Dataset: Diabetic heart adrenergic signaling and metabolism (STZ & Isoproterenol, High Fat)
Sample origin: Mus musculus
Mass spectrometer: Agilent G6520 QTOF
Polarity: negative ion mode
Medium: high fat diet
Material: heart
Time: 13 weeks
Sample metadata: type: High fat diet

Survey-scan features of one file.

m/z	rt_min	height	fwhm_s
93.028	26.84	2.2e4	10
59.009	26.84	9.3e3	12
325.017	26.84	8.6e3	14
635.290	26.86	1.1e4	10
271.087	26.86	1.1e4	10
563.233	26.86	5.0e3	17
589.248	26.89	6.0e3	10
565.249	26.93	1.4e4	16
248.960	26.96	5.4e3	36
611.289	26.98	9.4e3	9
285.084	27.04	1.2e4	12
637.304	27.06	4.5e4	10
567.263	27.09	1.3e4	10
591.265	27.11	1.7e4	19
521.087	27.16	4.6e3	22
593.279	27.19	1.6e4	12
265.134	27.19	1.1e4	8
617.280	27.19	1.1e4	12
643.293	27.22	2.0e4	10
465.109	27.26	9.2e3	12
519.089	27.27	9.2e3	24
421.208	27.31	1.5e4	9
279.219	27.32	8.8e3	17
293.164	27.34	5.4e3	8
639.320	27.36	4.6e3	14
325.169	27.37	5.3e3	9
441.114	27.41	6.9e4	16
405.138	27.41	5.8e4	15
255.220	27.42	2.3e4	11
281.234	27.46	1.1e4	23
409.219	27.47	4.7e3	15
619.294	27.52	3.9e4	26
595.294	27.54	9.7e3	15
557.434	27.61	5.7e3	42
621.309	27.64	4.9e4	16
283.250	27.74	1.2e4	13
515.130	27.76	6.0e3	18
859.501	27.82	5.3e3	53
748.490	28.07	7.5e3	100
559.449	28.10	6.4e3	71
762.478	28.17	2.3e4	108
788.493	28.19	2.1e4	116
923.470	28.20	7.1e3	30
789.496	28.24	1.1e4	108
599.207	28.35	1.4e4	22
635.183	28.37	4.2e4	26
623.324	28.47	5.4e3	31
790.490	28.48	7.1e3	71
331.251	28.48	4.9e3	68
773.503	28.53	4.6e4	99
774.506	28.58	2.3e4	98
895.558	28.67	5.1e3	130
894.556	28.72	8.8e3	131
695.147	28.77	4.8e3	41
909.515	29.07	5.1e4	35
911.526	29.15	1.1e4	86
912.532	29.56	5.0e3	80
885.517	29.61	3.0e5	82
888.525	29.66	1.0e4	82
793.277	29.78	5.3e3	44
829.252	29.81	5.2e3	84
834.498	30.42	7.5e4	80
739.481	30.86	4.7e3	92
738.478	31.04	9.6e3	96
746.484	31.30	5.7e4	102
764.493	31.34	2.1e4	97
794.522	31.49	8.5e3	267
818.559	31.77	6.5e3	159
715.482	31.78	5.0e3	52
772.498	31.88	2.9e4	84
714.479	31.95	1.0e4	54
740.493	32.15	1.3e4	53
870.554	32.18	1.9e4	306
741.496	32.20	6.4e3	53
871.551	32.27	1.0e4	324
869.575	32.30	6.5e3	164
861.516	32.32	2.1e4	120
862.519	32.36	1.1e4	124
868.571	32.40	1.1e4	191
776.513	32.43	4.9e3	136
722.483	32.48	2.0e4	51
749.499	32.70	1.5e4	64
748.498	32.80	2.7e4	55
750.504	32.80	6.1e3	82
775.517	33.06	6.7e3	131
845.564	33.13	1.1e4	119
846.554	33.21	3.2e4	89
820.536	33.21	1.8e4	210
699.471	33.21	4.8e3	226
844.562	33.23	2.0e4	109
725.486	33.24	7.3e3	84
822.531	33.26	8.4e3	95
784.552	33.31	5.1e3	80
821.538	33.33	9.4e3	199
888.535	33.69	1.2e4	69
887.532	33.77	2.2e4	69
